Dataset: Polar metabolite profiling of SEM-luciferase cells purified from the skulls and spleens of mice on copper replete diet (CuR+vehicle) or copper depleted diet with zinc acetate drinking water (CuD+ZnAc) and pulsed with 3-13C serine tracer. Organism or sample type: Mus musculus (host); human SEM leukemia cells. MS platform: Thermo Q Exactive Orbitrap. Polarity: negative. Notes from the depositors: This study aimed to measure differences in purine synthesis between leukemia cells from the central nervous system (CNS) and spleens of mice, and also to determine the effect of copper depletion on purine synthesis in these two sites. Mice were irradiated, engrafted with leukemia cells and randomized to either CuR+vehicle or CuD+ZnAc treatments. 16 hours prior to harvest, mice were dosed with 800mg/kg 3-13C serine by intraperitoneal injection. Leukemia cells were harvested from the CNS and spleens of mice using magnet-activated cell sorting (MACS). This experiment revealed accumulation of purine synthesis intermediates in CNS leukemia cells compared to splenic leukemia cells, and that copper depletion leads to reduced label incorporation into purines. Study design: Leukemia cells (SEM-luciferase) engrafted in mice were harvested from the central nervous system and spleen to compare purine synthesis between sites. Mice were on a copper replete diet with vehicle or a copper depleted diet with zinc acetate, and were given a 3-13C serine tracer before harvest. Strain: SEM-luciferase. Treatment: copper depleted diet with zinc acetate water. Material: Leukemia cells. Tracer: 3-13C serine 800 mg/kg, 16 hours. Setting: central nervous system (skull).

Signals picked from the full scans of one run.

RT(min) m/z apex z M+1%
1.12 298.248 6.5e4 - -
1.14 291.027 7.6e4 - -
1.14 280.265 7.0e4 - -
1.14 202.036 6.5e4 - -
1.16 162.960 9.3e5 - -
1.16 114.936 2.4e5 - -
1.16 294.904 1.9e5 - -
1.16 365.996 1.6e5 - -
1.16 194.940 1.5e5 - -
1.16 206.950 1.2e5 - -
1.16 325.203 9.3e4 - -
1.16 367.233 7.4e4 - -
1.16 520.831 7.1e4 - -
1.18 94.984 8.5e4 - -
1.20 125.900 2.1e5 - -
1.20 269.040 1.2e5 - -
1.20 242.221 7.3e4 - -
1.25 127.077 9.3e4 - -
1.27 351.013 3.0e5 - -
1.29 125.901 1.6e5 - -
1.29 230.011 1.0e5 - -
1.29 200.130 6.7e4 - -
1.29 353.327 6.6e4 - -
1.29 211.134 6.6e4 - -
1.29 120.046 6.4e4 - -
1.31 200.174 9.0e4 - -
1.31 145.087 7.4e4 - -
1.33 182.932 1.6e5 - -
1.33 220.937 8.7e4 - -
1.33 214.182 6.8e4 - -
1.33 235.135 6.8e4 - -
1.33 194.046 6.5e4 - -
1.35 171.068 2.5e6 - -
1.35 145.052 2.2e6 - -
1.35 148.052 1.9e6 - -
1.35 109.041 1.9e6 - -
1.35 163.063 1.8e6 - -
1.35 121.052 1.6e6 - -
1.35 159.068 1.6e6 - -
1.35 175.063 1.5e6 - -
